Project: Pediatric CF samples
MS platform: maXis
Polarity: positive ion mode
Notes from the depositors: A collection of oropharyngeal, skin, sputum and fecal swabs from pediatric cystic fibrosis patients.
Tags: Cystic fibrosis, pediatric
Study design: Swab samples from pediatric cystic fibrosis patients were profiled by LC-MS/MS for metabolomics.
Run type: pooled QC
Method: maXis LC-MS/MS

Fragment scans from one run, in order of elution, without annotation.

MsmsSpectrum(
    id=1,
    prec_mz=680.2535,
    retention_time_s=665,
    peak_list=[(337.1035,47),(338.1060,10),(365.1346,100),(366.1384,23),(367.1406,4)]
)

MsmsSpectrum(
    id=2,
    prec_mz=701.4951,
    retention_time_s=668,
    peak_list=[(117.0886,9),(163.0763,11),(183.1719,9),(187.1103,8),(226.9537,19),(239.1413,9),(311.2945,100),(409.7539,9),(411.3461,11),(430.9093,10),(439.3856,9),(554.8765,10),(603.5700,8),(633.5028,72),(634.5146,38),(635.5129,17),(647.0742,8),(698.5791,9)]
)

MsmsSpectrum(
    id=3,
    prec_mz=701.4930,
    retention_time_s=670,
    peak_list=[(91.0539,6),(163.0734,13),(183.1712,5),(187.1305,7),(226.9511,8),(311.2935,78),(312.2932,15),(337.1033,18),(337.9257,7),(343.1549,9),(355.0805,6),(411.3456,19),(429.0919,7),(433.3318,17),(434.3526,8),(633.5053,100),(634.5135,26),(635.5148,9)]
)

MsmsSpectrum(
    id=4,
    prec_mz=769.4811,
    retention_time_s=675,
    peak_list=[(124.0888,9),(133.0847,8),(215.1430,9),(221.0108,10),(327.2613,9),(411.3515,8),(412.3821,9),(423.3773,9),(427.2448,11),(428.2814,8),(433.3289,12),(434.3420,11),(455.3111,14),(633.5051,100),(633.7384,9),(634.5094,37),(767.6130,17),(767.6642,23)]
)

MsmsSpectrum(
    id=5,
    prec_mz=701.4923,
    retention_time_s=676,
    peak_list=[(161.1338,3),(223.0573,3),(226.9586,3),(294.9387,3),(297.0841,3),(311.2929,35),(339.2927,5),(383.3138,10),(405.2989,7),(411.3423,21),(412.3528,8),(415.2942,3),(433.3268,7),(439.3790,5),(633.5040,100),(633.6495,4),(634.5067,64),(635.5156,22)]
)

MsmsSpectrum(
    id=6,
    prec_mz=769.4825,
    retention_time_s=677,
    peak_list=[(100.1156,6),(125.0020,7),(162.1024,10),(184.1176,6),(201.1677,6),(226.9561,7),(411.3475,8),(417.2599,7),(433.3298,7),(434.3299,8),(461.3736,7),(481.3580,7),(514.3594,6),(580.5323,6),(633.5046,100),(634.5100,25),(635.5103,13),(767.6116,12)]
)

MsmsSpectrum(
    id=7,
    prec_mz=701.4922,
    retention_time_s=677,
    peak_list=[(97.1005,4),(183.1740,3),(311.2957,20),(312.2961,7),(383.3162,9),(405.3022,6),(411.3492,12),(412.3413,3),(429.0804,4),(433.3299,14),(489.3931,4),(633.5031,100),(634.5096,34),(635.5102,7)]
)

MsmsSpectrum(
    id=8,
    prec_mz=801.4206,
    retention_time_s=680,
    peak_list=[(117.0917,9),(117.1200,7),(175.1315,17),(189.0620,12),(215.1317,8),(233.1739,9),(297.2181,7),(305.1909,6),(305.2267,6),(389.2525,12),(402.9380,6),(564.4698,7),(603.4073,7),(633.5092,100),(634.5074,56),(670.4418,6),(783.5577,9),(799.6860,7)]
)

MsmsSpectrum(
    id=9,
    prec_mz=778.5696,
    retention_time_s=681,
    peak_list=[(117.0935,35),(167.0436,31),(175.1359,37),(233.1760,43),(291.2146,22),(313.1987,13),(325.2207,14),(371.1074,21),(425.3145,13),(503.1083,17),(505.3323,14),(603.4156,14),(633.5051,100),(634.5071,47),(679.4573,16),(737.4879,13),(775.6256,15),(776.6143,12)]
)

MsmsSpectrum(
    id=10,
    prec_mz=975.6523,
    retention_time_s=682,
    peak_list=[(134.0701,5),(135.1127,6),(165.0990,5),(175.1287,5),(226.9483,26),(271.2019,5),(309.1833,5),(355.0733,5),(365.1367,100),(366.1364,20),(367.1327,9),(448.3017,5),(469.3330,5),(498.4749,6),(633.4586,6),(634.5160,6),(907.7122,6),(937.0690,5)]
)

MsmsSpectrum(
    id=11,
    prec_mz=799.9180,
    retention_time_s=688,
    peak_list=[(99.0827,9),(117.0919,18),(147.1180,8),(157.1182,17),(174.9442,8),(175.1317,15),(230.0994,10),(233.1746,14),(262.2009,11),(408.3054,10),(423.3501,10),(521.8543,8),(621.4346,11),(633.5053,100),(634.5093,22),(679.4874,10),(723.5015,9),(797.5931,11)]
)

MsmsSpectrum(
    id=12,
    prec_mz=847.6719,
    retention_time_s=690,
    peak_list=[(113.1321,10),(125.0975,9),(135.1196,8),(164.9156,9),(211.1695,8),(255.2031,10),(272.2098,10),(285.1870,14),(359.0271,9),(413.3789,17),(463.3538,9),(507.4282,10),(550.4329,9),(565.4188,15),(663.5880,9),(845.6706,28),(845.7270,17),(847.6739,100)]
)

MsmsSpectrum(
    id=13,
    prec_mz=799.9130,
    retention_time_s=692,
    peak_list=[(117.0922,29),(131.1085,10),(175.1295,29),(233.1730,15),(234.1819,10),(273.1925,27),(302.2113,10),(340.2249,9),(467.3060,13),(483.3582,10),(496.3253,10),(633.5054,100),(634.5084,44),(635.5120,11),(679.4558,9),(731.5914,9),(794.5699,11),(797.6351,28)]
)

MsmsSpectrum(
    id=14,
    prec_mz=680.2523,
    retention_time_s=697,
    peak_list=[(337.1030,44),(338.1062,7),(365.1342,100),(366.1400,16)]
)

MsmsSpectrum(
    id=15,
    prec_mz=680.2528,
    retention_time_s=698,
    peak_list=[(337.1039,44),(338.1057,11),(365.1349,100),(366.1373,19),(367.1418,4)]
)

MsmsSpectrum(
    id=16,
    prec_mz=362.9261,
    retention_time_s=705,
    peak_list=[(82.9441,10),(90.9752,7),(105.0330,100),(123.0516,7),(163.0762,23),(164.0790,5),(243.1030,5),(361.2134,7)]
)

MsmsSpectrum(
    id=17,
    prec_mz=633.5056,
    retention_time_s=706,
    peak_list=[(95.0826,13),(109.1067,18),(158.9609,15),(183.1774,10),(226.9445,13),(311.2994,10),(319.1926,11),(319.2223,10),(349.2372,9),(355.2938,11),(365.1390,9),(411.3478,29),(433.3237,13),(440.3759,10),(467.4093,9),(489.3776,9),(495.4391,19),(633.5092,100)]
)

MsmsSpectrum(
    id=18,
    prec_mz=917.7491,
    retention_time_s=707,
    peak_list=[(127.0813,19),(137.1109,36),(149.1342,17),(175.1296,38),(226.9513,28),(291.2100,18),(351.2634,22),(426.2961,17),(437.3285,22),(488.3809,18),(494.3685,19),(496.3274,22),(537.4501,19),(563.4189,18),(632.4385,18),(914.7258,19),(915.7168,60),(917.7540,100)]
)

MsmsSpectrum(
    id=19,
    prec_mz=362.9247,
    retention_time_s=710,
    peak_list=[(90.9815,6),(95.0475,6),(105.0335,100),(106.0366,13),(149.1041,9),(163.0744,85),(164.0780,29),(172.0946,8),(214.1414,5),(243.1015,6)]
)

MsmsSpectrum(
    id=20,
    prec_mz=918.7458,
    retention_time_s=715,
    peak_list=[(79.0633,43),(125.1027,36),(157.1224,51),(159.1129,35),(235.9047,44),(275.1937,50),(411.2698,38),(422.2874,42),(554.3621,35),(612.4174,41),(631.4678,47),(729.5019,39),(861.2505,35),(914.7379,38),(915.7282,100),(916.7324,48),(916.8010,42),(918.7519,82)]
)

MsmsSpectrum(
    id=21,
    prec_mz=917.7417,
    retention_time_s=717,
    peak_list=[(109.1010,55),(117.0922,69),(149.1328,63),(155.1048,50),(158.9651,50),(175.1330,96),(189.1653,60),(235.1593,59),(284.8730,58),(299.7257,59),(409.2746,59),(480.3531,50),(521.8629,59),(525.8433,63),(610.4322,50),(652.9639,50),(913.9851,56),(915.7477,100)]
)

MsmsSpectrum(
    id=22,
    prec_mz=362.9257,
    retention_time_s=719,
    peak_list=[(90.9739,5),(105.0331,100),(163.0755,46),(164.0468,8),(164.0755,6),(165.0858,5),(212.1097,7),(320.1521,7)]
)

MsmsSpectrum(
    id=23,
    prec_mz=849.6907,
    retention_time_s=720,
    peak_list=[(131.0837,8),(151.1508,8),(226.9562,9),(355.0716,10),(395.3676,10),(464.2264,8),(563.4096,20),(564.4069,13),(565.4207,36),(566.4218,10),(648.5317,8),(687.5429,8),(720.6287,8),(782.5635,9),(830.7354,11),(845.6823,12),(847.6779,44),(849.6896,100)]
)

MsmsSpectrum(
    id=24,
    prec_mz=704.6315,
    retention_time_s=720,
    peak_list=[(117.0878,3),(158.9630,3),(226.9505,8),(311.2922,13),(312.2986,4),(365.1346,100),(366.1362,11),(406.2942,3),(633.5153,5),(634.5114,6)]
)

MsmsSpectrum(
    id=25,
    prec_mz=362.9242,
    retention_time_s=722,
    peak_list=[(90.9738,7),(105.0327,100),(106.0376,19),(107.0694,7),(158.9881,7),(163.0746,37),(164.0812,17),(251.0417,5),(321.2000,5)]
)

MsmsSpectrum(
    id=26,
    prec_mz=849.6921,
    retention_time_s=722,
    peak_list=[(108.0852,10),(164.9208,12),(192.1453,11),(229.1908,11),(281.0516,9),(439.3708,13),(444.3500,9),(505.3612,12),(563.3981,16),(564.3958,14),(565.4149,38),(566.4292,11),(567.4429,12),(705.5721,9),(823.5800,8),(846.7276,9),(847.6791,76),(849.6910,100)]
)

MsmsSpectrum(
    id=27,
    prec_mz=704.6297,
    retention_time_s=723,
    peak_list=[(163.0722,4),(190.0181,3),(226.9496,10),(311.2947,17),(312.2988,4),(365.1363,100),(366.1346,16),(433.3239,4)]
)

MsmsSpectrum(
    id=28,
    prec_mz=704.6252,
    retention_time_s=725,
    peak_list=[(158.9390,4),(164.0849,3),(226.9498,12),(252.8734,4),(302.7041,3),(311.2927,18),(312.3040,3),(337.0941,4),(339.2780,3),(339.3188,5),(351.2491,4),(365.1343,100),(366.1380,13),(583.9097,4),(633.5005,9),(634.5178,7),(635.5146,3),(701.5661,3)]
)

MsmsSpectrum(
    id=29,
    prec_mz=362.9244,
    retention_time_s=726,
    peak_list=[(90.9771,7),(105.0339,100),(106.0352,15),(106.0657,5),(158.9637,6),(160.9607,5),(163.0724,45),(164.0765,13),(177.1091,5)]
)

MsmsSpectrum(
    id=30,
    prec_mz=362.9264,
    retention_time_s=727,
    peak_list=[(90.9787,6),(91.0543,4),(94.0433,4),(105.0332,100),(105.0594,7),(106.0335,5),(107.0434,5),(163.0744,12),(164.0316,4),(179.1030,3),(360.3570,3),(361.2329,3)]
)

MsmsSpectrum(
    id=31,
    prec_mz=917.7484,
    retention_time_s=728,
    peak_list=[(107.0874,63),(149.1337,36),(159.1137,31),(186.1234,61),(226.9502,30),(336.7569,41),(389.2478,51),(427.2971,37),(505.3292,41),(506.4373,30),(599.5088,33),(641.9470,38),(733.6775,30),(849.6888,33),(851.6836,31),(914.7639,33),(915.7363,86),(917.7512,100)]
)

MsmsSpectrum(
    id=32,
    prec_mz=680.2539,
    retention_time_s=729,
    peak_list=[(337.1031,48),(338.1062,9),(365.1357,100),(366.1384,28),(367.1419,4)]
)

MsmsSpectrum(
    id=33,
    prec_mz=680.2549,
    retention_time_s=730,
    peak_list=[(337.1033,55),(338.1087,9),(365.1349,100),(366.1381,29),(367.1391,4)]
)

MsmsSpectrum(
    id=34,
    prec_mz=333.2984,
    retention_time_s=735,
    peak_list=[(91.0541,4),(92.0567,5),(95.0912,5),(105.0341,77),(106.0359,8),(149.0586,100),(150.0662,11),(225.0408,3)]
)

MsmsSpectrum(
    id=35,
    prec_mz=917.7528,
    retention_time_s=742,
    peak_list=[(138.1218,20),(149.1359,18),(160.1459,21),(166.1299,18),(176.1357,25),(257.1962,19),(258.9969,17),(261.1035,18),(285.2345,16),(467.2819,18),(476.8298,18),(482.8615,17),(501.3226,17),(827.8438,21),(852.6407,17),(914.7300,36),(915.7347,67),(917.7488,100)]
)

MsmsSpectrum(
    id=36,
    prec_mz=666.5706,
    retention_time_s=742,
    peak_list=[(175.1266,16),(216.9212,30),(226.9487,100),(227.9573,21),(233.0338,23),(301.1680,18),(324.9102,16),(324.9974,23),(349.9788,15),(351.1147,20),(351.2120,16),(353.0768,38),(393.9925,16),(410.7746,17),(438.7971,17),(488.9480,16),(664.4716,17),(666.5695,51)]
)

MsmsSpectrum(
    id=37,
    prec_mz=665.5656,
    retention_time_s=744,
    peak_list=[(90.9766,5),(158.9662,10),(201.1420,4),(216.9243,7),(226.9512,12),(228.9696,8),(245.1509,6),(325.1652,5),(337.1014,8),(351.1082,4),(353.0743,5),(356.2811,5),(407.3603,6),(447.2952,10),(565.0265,6),(612.3995,7),(663.4591,5),(665.5684,100)]
)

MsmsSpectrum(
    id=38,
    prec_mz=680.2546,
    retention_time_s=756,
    peak_list=[(337.1031,43),(338.1086,9),(365.1347,100),(366.1391,20)]
)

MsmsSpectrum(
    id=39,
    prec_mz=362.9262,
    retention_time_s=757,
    peak_list=[(90.9900,7),(105.0335,100),(106.0370,11),(163.0739,24),(163.1027,4),(164.0760,8),(243.0975,5),(360.2466,4),(361.1761,4)]
)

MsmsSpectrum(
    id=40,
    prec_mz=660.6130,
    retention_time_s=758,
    peak_list=[(175.1329,13),(226.9524,14),(230.9509,7),(258.0058,6),(263.9543,6),(270.2271,6),(311.2918,100),(312.2955,32),(328.9832,7),(366.1374,6),(367.2789,8),(383.3214,7),(387.2390,6),(389.0756,6),(390.2607,6),(447.3000,7),(538.5826,7),(551.3278,11)]
)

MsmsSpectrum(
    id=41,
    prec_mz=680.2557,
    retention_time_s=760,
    peak_list=[(337.1036,40),(338.1053,12),(365.1338,100),(366.1386,20),(367.1440,3),(495.2683,4),(551.3188,3)]
)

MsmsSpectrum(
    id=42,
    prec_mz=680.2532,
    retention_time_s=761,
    peak_list=[(337.1031,39),(338.1060,7),(365.1339,100),(366.1363,16),(367.1423,6)]
)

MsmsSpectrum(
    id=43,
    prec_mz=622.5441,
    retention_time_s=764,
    peak_list=[(90.9770,66),(104.0098,19),(158.9576,19),(216.9190,32),(223.1248,23),(226.9488,83),(243.0933,20),(259.9490,19),(277.0797,25),(280.2538,19),(282.9511,19),(289.9041,26),(294.0496,20),(309.2132,28),(309.8268,24),(430.9908,20),(620.4617,21),(622.5435,100)]
)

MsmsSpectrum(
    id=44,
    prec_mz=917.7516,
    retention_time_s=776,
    peak_list=[(107.0835,29),(179.1403,28),(216.9249,28),(226.9515,37),(227.1678,33),(233.1883,24),(249.1817,26),(410.8564,37),(551.3703,26),(583.4189,24),(620.5363,32),(633.4840,30),(640.4202,30),(670.9595,27),(718.4783,28),(913.7152,26),(915.7364,100),(917.7627,88)]
)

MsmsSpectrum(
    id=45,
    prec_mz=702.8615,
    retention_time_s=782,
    peak_list=[(153.1263,8),(158.9597,11),(163.0822,7),(186.1273,7),(216.9224,7),(226.9491,42),(228.9516,7),(247.2437,7),(339.2836,12),(352.9703,8),(362.9228,15),(365.1327,100),(387.2456,6),(418.3544,6),(430.9248,10),(552.5763,6),(699.4732,7),(700.4882,7)]
)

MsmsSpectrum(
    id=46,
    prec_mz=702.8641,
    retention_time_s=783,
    peak_list=[(122.1033,10),(131.0695,11),(163.0742,47),(188.1576,8),(226.9493,49),(239.0907,9),(277.2147,10),(285.2805,8),(294.9424,12),(308.2161,8),(314.2131,8),(337.0982,12),(339.2861,24),(341.2931,8),(365.1346,100),(395.9286,8),(430.9189,10),(554.3844,9)]
)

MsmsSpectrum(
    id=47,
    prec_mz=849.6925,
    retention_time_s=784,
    peak_list=[(175.1500,8),(227.1754,16),(273.1771,11),(331.2147,10),(353.2455,9),(367.3469,8),(368.3355,10),(413.3694,12),(453.8383,9),(511.3300,8),(563.3962,12),(565.4222,21),(566.4288,16),(663.5372,8),(846.6592,10),(846.7469,12),(847.6804,34),(849.6970,100)]
)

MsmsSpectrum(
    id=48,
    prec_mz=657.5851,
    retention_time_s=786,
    peak_list=[(80.9462,6),(124.1307,6),(162.9933,6),(183.1718,12),(191.0170,7),(215.0278,7),(226.9491,26),(273.9730,6),(338.1102,8),(340.1097,8),(341.2632,7),(365.1307,12),(371.2491,6),(411.3437,11),(439.3777,100),(440.3794,18),(441.3884,8),(583.4023,6)]
)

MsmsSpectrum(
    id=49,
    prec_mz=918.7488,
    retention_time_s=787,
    peak_list=[(115.0712,58),(125.0947,46),(210.1553,45),(219.1379,50),(226.9533,95),(242.9150,44),(338.1056,43),(353.0771,47),(365.1328,60),(407.2910,58),(420.9078,49),(445.3380,45),(553.4699,46),(633.4699,44),(695.5852,49),(915.7122,65),(916.7552,45),(918.7430,100)]
)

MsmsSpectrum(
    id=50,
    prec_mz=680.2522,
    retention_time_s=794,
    peak_list=[(337.1029,46),(338.1074,9),(339.1113,3),(365.1346,100),(366.1387,21)]
)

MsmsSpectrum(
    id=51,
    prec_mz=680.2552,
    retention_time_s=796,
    peak_list=[(337.1046,45),(338.1071,10),(365.1344,100),(366.1392,24)]
)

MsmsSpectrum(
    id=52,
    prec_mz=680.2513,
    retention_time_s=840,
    peak_list=[(164.0787,3),(337.1057,32),(338.1180,12),(339.1180,3),(365.1355,100),(366.1462,12),(367.1417,4),(385.1167,5),(510.6186,3)]
)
